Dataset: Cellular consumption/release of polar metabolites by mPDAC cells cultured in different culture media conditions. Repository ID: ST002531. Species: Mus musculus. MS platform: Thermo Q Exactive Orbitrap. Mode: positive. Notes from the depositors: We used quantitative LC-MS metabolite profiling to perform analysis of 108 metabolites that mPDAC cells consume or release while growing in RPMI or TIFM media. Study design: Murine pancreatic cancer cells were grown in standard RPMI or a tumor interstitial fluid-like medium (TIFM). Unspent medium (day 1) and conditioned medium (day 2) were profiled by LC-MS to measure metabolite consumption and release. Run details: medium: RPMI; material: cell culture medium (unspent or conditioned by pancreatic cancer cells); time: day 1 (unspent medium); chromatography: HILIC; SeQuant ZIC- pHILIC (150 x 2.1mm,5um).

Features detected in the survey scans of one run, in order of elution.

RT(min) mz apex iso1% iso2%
13.00 256.176 4.0e4 - -
13.02 133.092 3.9e5 - -
13.02 74.079 3.2e5 - -
13.02 134.095 3.2e5 - -
13.02 133.104 3.1e5 - -
13.02 139.111 2.5e5 - -
13.02 138.119 2.0e5 - -
13.02 133.090 1.4e5 - -
13.02 133.107 8.0e4 - -
13.02 138.099 7.3e4 - -
13.02 155.080 7.1e4 - -
13.02 119.100 5.5e4 - -
13.02 138.092 5.3e4 - -
13.02 222.071 5.2e4 - -
13.02 226.108 4.8e4 - -
13.02 424.006 4.6e4 - -
13.02 142.050 4.4e4 - -
13.02 257.223 4.2e4 - -
13.04 135.102 2.1e5 - -
13.04 177.061 1.9e5 - -
13.04 120.084 1.3e5 - -
13.04 133.089 1.2e5 - -
13.04 138.105 8.0e4 - -
13.04 138.124 7.2e4 - -
13.04 136.097 5.8e4 - -
13.04 208.128 4.6e4 - -
13.04 163.076 4.5e4 - -
13.06 133.102 2.8e5 - -
13.06 138.109 2.7e5 - -
13.06 138.122 1.4e5 - -
13.06 133.106 8.4e4 - -
13.06 638.235 7.5e4 - -
13.06 139.121 7.5e4 - -
13.06 133.117 6.7e4 - -
13.06 213.095 5.9e4 - -
13.06 138.134 5.9e4 - -
13.06 865.319 5.8e4 - -
13.06 136.108 5.6e4 - -
13.06 217.119 5.5e4 - -
13.06 275.278 5.2e4 - -
13.06 246.171 4.7e4 - -
13.06 125.108 4.7e4 - -
13.06 350.417 4.5e4 - -
13.06 278.249 4.4e4 - -
13.06 204.923 4.4e4 - -
13.06 399.892 4.3e4 - -
13.06 250.888 4.2e4 - -
13.08 161.097 1.2e5 - -
13.08 212.085 9.0e4 - -
13.08 201.087 7.7e4 - -
13.08 133.077 6.6e4 - -
13.08 259.191 6.3e4 - -
13.08 210.088 5.4e4 - -
13.08 680.480 5.3e4 - -
13.08 865.305 5.3e4 - -
13.08 186.149 4.7e4 - -
13.08 154.123 4.4e4 - -
13.10 133.093 3.5e5 - -
13.10 212.106 9.2e4 - -
13.10 212.106 7.4e4 - -
13.10 424.112 6.9e4 - -
13.10 138.059 6.6e4 - -
13.10 278.212 5.4e4 - -
13.10 182.118 5.2e4 - -
13.10 167.082 4.6e4 - -
13.10 401.248 4.6e4 - -
13.10 211.170 4.5e4 - -
13.12 138.109 1.7e5 - -
13.12 133.086 6.4e4 - -
13.12 553.943 5.2e4 - -
13.12 188.958 5.1e4 - -
13.12 388.343 4.5e4 - -
13.12 218.212 4.4e4 - -
13.12 250.892 4.1e4 - -
13.14 133.093 2.5e5 - -
13.14 164.930 1.4e5 - -
13.14 297.218 6.3e4 - -
13.14 330.203 5.0e4 - -
13.14 162.113 4.0e4 - -
13.16 138.131 7.7e4 - -
13.16 375.938 6.2e4 - -
13.16 183.975 5.7e4 - -
13.16 130.061 5.3e4 - -
13.16 154.087 5.3e4 - -
13.16 190.958 4.8e4 - -
13.18 400.888 1.3e5 - -
13.18 203.956 5.5e4 - -
13.18 422.870 4.4e4 - -
13.20 224.129 6.4e4 - -
13.22 438.150 1.6e5 - -
13.22 131.082 4.6e4 - -
13.24 212.105 6.7e4 - -
13.24 183.113 4.1e4 - -
13.26 120.104 4.7e5 - -
13.26 220.926 7.5e4 - -
13.26 104.067 5.6e4 - -
13.26 273.109 5.4e4 - -
13.26 402.877 4.1e4 - -
13.29 196.159 2.0e5 - -
13.29 298.220 1.6e5 - -
13.29 159.558 5.4e4 - -
13.31 164.113 5.4e4 - -
13.31 106.972 4.6e4 - -
13.31 197.135 4.1e4 - -
13.37 212.105 7.1e4 - -
13.37 137.083 4.2e4 - -
13.39 168.152 1.6e5 - -
13.43 161.129 6.1e4 - -
13.47 128.954 4.9e5 - -
13.49 322.911 8.9e4 - -
13.49 264.175 4.5e4 - -
13.51 106.046 4.4e4 - -
13.53 320.215 1.4e5 - -
13.57 360.324 4.8e4 - -
13.61 374.904 4.3e4 - -
13.63 319.162 2.5e5 - -
13.65 316.189 8.5e4 - -
13.67 104.075 5.8e4 - -
13.67 234.918 4.8e4 - -
13.67 342.203 4.1e4 - -
13.69 277.096 4.1e4 - -
13.71 302.148 8.5e4 - -
13.73 261.122 4.9e5 16 -
13.73 168.946 7.1e4 - -
13.75 193.095 5.0e4 - -
13.85 131.090 2.1e5 - -
13.87 351.938 8.7e4 - -
13.89 130.080 7.0e4 - -
13.93 405.200 5.6e4 - -
13.95 147.103 9.8e4 - -
13.95 553.897 4.5e4 - -
13.97 215.095 7.1e4 - -
13.97 167.716 4.9e4 - -
13.97 158.118 4.4e4 - -
13.99 239.150 4.6e4 - -
13.99 267.114 4.0e4 - -
14.01 147.106 1.9e5 - -
14.01 147.127 9.1e4 - -
14.01 315.159 7.8e4 - -
14.01 225.091 7.6e4 - -
14.01 138.058 6.9e4 - -
14.01 297.042 6.5e4 - -
14.01 159.559 6.3e4 - -
14.01 177.128 4.7e4 - -
14.01 753.786 4.3e4 - -
14.01 238.156 4.3e4 - -
14.03 159.556 9.2e4 - -
14.03 250.052 7.5e4 - -
14.03 191.103 7.1e4 - -
14.03 360.197 5.1e4 - -
14.03 275.104 4.9e4 - -
14.03 101.108 4.9e4 - -
14.03 246.207 4.6e4 - -
14.03 92.071 4.4e4 - -
14.03 502.999 4.1e4 - -
14.03 74.024 4.0e4 - -
14.05 148.110 3.9e5 - -
14.05 364.221 1.1e5 - -
14.05 161.097 1.1e5 - -
14.05 149.024 6.4e4 - -
14.05 135.103 5.9e4 - -
14.05 865.304 5.5e4 - -
14.05 294.448 4.4e4 - -
14.07 191.077 5.9e5 7 -
14.07 169.095 3.2e5 - -
14.07 212.085 1.2e5 - -
14.07 293.219 1.0e5 - -
14.07 359.165 9.8e4 33 -
14.07 197.097 6.2e4 - -
14.07 469.017 6.1e4 - -
14.07 159.613 5.7e4 - -
14.07 235.081 5.5e4 - -
14.07 337.182 5.2e4 - -
14.07 289.054 4.9e4 - -
14.07 174.128 4.4e4 - -
14.07 250.887 4.1e4 - -
14.07 196.081 4.1e4 - -
14.09 147.099 9.3e4 - -
14.09 147.134 8.8e4 - -
14.09 154.130 6.6e4 - -
14.09 180.102 6.3e4 - -
14.09 212.150 6.2e4 - -
14.09 186.113 4.5e4 - -
14.09 350.413 4.0e4 - -
14.11 147.119 3.8e5 - -
14.11 280.166 2.0e5 - -
14.11 638.207 7.5e4 - -
14.11 168.069 6.4e4 - -
14.11 481.017 5.5e4 - -
14.11 311.036 5.0e4 - -
14.13 147.108 3.1e5 - -
14.13 231.070 1.8e5 - -
14.13 147.123 1.1e5 - -
14.13 266.135 1.0e5 - -
14.13 363.047 8.9e4 - -
14.13 135.123 7.8e4 - -
14.13 268.104 5.8e4 - -
14.13 147.086 5.4e4 - -
14.13 210.113 5.2e4 - -
14.13 147.138 5.1e4 - -
14.13 340.190 4.7e4 - -
14.13 369.057 4.7e4 - -
14.13 283.166 4.3e4 - -
14.15 152.130 3.0e5 - -
14.15 195.088 7.9e4 - -
14.15 213.094 7.2e4 - -
14.15 188.129 7.2e4 - -
14.15 172.153 6.7e4 - -
14.15 212.082 4.8e4 - -
14.15 85.051 4.7e4 - -
14.17 130.083 1.5e5 - -
14.17 162.113 5.3e4 - -
14.17 131.083 5.2e4 - -
14.17 155.082 4.6e4 - -
14.17 216.124 4.4e4 - -
14.17 339.178 4.3e4 - -
14.19 166.087 5.0e4 - -
14.19 221.017 4.8e4 - -
14.19 315.254 4.0e4 - -
14.21 438.379 4.9e4 - -
14.21 193.095 4.7e4 - -
14.21 199.170 4.6e4 - -
14.23 143.040 1.3e5 - -
14.23 662.500 4.8e4 - -
14.27 252.145 5.5e4 - -
14.27 79.990 4.5e4 - -
14.27 159.496 4.5e4 - -
14.29 130.050 3.2e5 - -
14.29 313.177 1.9e5 - -
14.29 70.065 1.5e5 - -
14.29 302.148 7.4e4 - -
14.29 262.125 4.3e4 - -
14.31 97.992 5.9e4 - -
14.31 234.918 5.3e4 - -
14.33 424.086 1.2e5 - -
14.33 346.983 7.3e4 - -
14.33 245.196 5.9e4 - -
14.33 106.972 4.8e4 - -
14.35 144.928 8.4e4 - -
14.35 174.149 8.1e4 - -
14.35 294.207 8.1e4 - -
14.35 418.894 7.9e4 - -
14.35 156.102 6.1e4 - -
14.37 168.946 8.0e4 - -
14.37 119.040 6.3e4 - -
14.39 201.160 8.2e4 - -
14.39 306.182 7.0e4 - -
14.41 181.147 3.0e5 - -
14.43 74.079 1.4e5 - -
14.43 115.978 1.3e5 - -
14.45 310.311 1.4e5 - -
14.45 85.208 5.9e4 - -
14.47 160.181 1.7e5 - -
14.47 98.807 8.9e4 - -
14.49 157.108 2.3e5 - -
14.49 164.067 2.2e5 - -
14.51 245.197 1.7e5 - -
14.51 73.063 1.6e5 - -
14.51 169.395 1.4e5 - -
14.53 74.024 2.4e5 - -
14.53 753.790 2.4e5 - -
14.53 128.709 1.9e5 - -
14.53 100.112 1.8e5 - -
14.53 224.325 1.7e5 - -
14.53 175.156 1.7e5 - -
14.53 123.041 1.4e5 - -
14.53 271.436 1.3e5 - -
14.53 109.254 1.3e5 - -
14.55 181.147 6.1e5 - -
14.55 159.555 6.0e5 - -
14.55 175.070 3.1e5 - -
14.55 162.562 1.8e5 - -
14.55 99.431 1.5e5 - -
14.55 78.099 1.4e5 - -
14.57 157.109 4.2e5 - -
14.57 377.233 3.2e5 - -
14.57 253.097 3.0e5 - -
14.57 168.139 3.0e5 - -
14.57 203.121 2.9e5 - -
14.57 105.999 1.9e5 - -
14.57 152.033 1.5e5 - -
14.57 150.113 1.5e5 - -
14.57 85.235 1.4e5 - -
14.59 219.109 4.2e5 - -
14.59 523.458 3.0e5 - -
14.59 250.890 2.5e5 - -
14.59 92.482 2.4e5 - -
14.59 184.730 2.3e5 - -
14.59 301.951 2.3e5 - -
14.59 469.809 2.2e5 - -
14.59 85.238 1.7e5 - -
14.59 197.555 1.7e5 - -
14.59 133.820 1.7e5 - -
14.59 102.889 1.6e5 - -
14.59 98.002 1.5e5 - -
14.59 74.243 1.5e5 - -
14.59 93.455 1.4e5 - -
14.59 98.856 1.4e5 - -
14.61 120.102 4.0e5 - -
14.61 638.215 3.9e5 - -
14.61 87.079 2.9e5 - -
14.61 133.073 2.6e5 - -
14.61 423.999 2.4e5 - -
14.61 586.863 2.4e5 - -
14.61 115.618 2.2e5 - -
14.61 232.649 2.0e5 - -
14.61 312.401 1.9e5 - -
14.61 150.226 1.9e5 - -
14.61 85.261 1.9e5 - -
14.61 146.713 1.8e5 - -
14.61 90.458 1.7e5 - -
14.61 119.962 1.7e5 - -
14.61 75.486 1.6e5 - -
14.61 271.362 1.6e5 - -
14.61 117.451 1.6e5 - -
14.61 86.420 1.5e5 - -
14.63 159.614 2.9e5 - -
14.63 256.782 2.5e5 - -
14.63 168.776 2.5e5 - -
14.63 506.435 2.3e5 - -
14.63 169.395 2.0e5 - -
14.63 264.962 2.0e5 - -
14.63 125.920 1.9e5 - -
14.63 109.809 1.9e5 - -
14.63 113.241 1.8e5 - -
14.63 159.562 1.8e5 - -
14.63 115.018 1.7e5 - -
14.63 73.610 1.6e5 - -
14.63 135.339 1.6e5 - -
14.63 71.804 1.6e5 - -
14.63 74.257 1.4e5 - -
14.63 103.912 1.4e5 - -
14.63 85.226 1.4e5 - -
14.63 72.399 1.3e5 - -
14.65 638.239 5.2e5 - -
14.65 183.144 4.7e5 - -
14.65 753.783 3.1e5 - -
14.65 294.447 3.1e5 - -
14.65 350.413 3.1e5 - -
14.65 545.326 3.0e5 - -
14.65 104.427 2.6e5 - -
14.65 165.625 2.4e5 - -
14.65 119.329 2.4e5 - -
14.65 384.585 2.2e5 - -
14.65 192.273 2.2e5 - -
14.65 108.151 2.1e5 - -
14.65 437.019 2.0e5 - -
14.65 74.540 1.9e5 - -
14.65 94.785 1.9e5 - -
14.65 89.217 1.9e5 - -
14.65 98.952 1.9e5 - -
14.65 81.207 1.8e5 - -
14.65 287.219 1.8e5 - -
14.65 130.864 1.7e5 - -
14.65 74.852 1.7e5 - -
14.67 159.558 6.2e5 - -
14.67 135.115 5.5e5 - -
14.67 335.081 3.7e5 - -
14.67 74.024 3.6e5 - -
14.67 523.466 3.3e5 - -
14.67 392.227 3.0e5 - -
14.67 221.040 2.6e5 - -
14.67 424.011 2.2e5 - -
14.67 387.211 2.2e5 - -
14.67 121.900 2.1e5 - -
14.67 158.611 1.8e5 - -
14.67 99.431 1.7e5 - -
14.67 152.945 1.7e5 - -
14.67 155.740 1.7e5 - -
14.67 74.253 1.6e5 - -
14.67 340.894 1.5e5 - -
14.67 82.647 1.5e5 - -
14.67 80.151 1.4e5 - -
14.67 102.385 1.4e5 - -
14.67 79.115 1.4e5 - -
14.67 74.236 1.2e5 - -
14.67 73.917 1.1e5 - -
14.69 662.513 3.8e5 - -
14.69 131.129 2.9e5 - -
14.69 144.157 2.2e5 - -
14.69 469.814 2.0e5 - -
14.69 320.607 1.8e5 - -
14.69 87.603 1.6e5 - -
14.69 86.032 1.5e5 - -
14.71 73.064 3.4e5 - -
14.71 393.195 3.2e5 - -
14.71 350.418 2.9e5 - -
14.71 188.445 2.4e5 - -
14.71 181.126 2.3e5 - -
14.71 360.177 1.9e5 - -
14.71 88.810 1.9e5 - -
14.71 72.699 1.8e5 - -
14.71 81.562 1.5e5 - -
14.71 85.209 1.3e5 - -
14.71 74.239 1.3e5 - -
14.73 164.113 4.6e5 - -
14.73 107.608 1.7e5 - -
14.73 74.232 1.4e5 - -
14.73 74.226 1.3e5 - -
14.75 74.079 2.8e5 - -
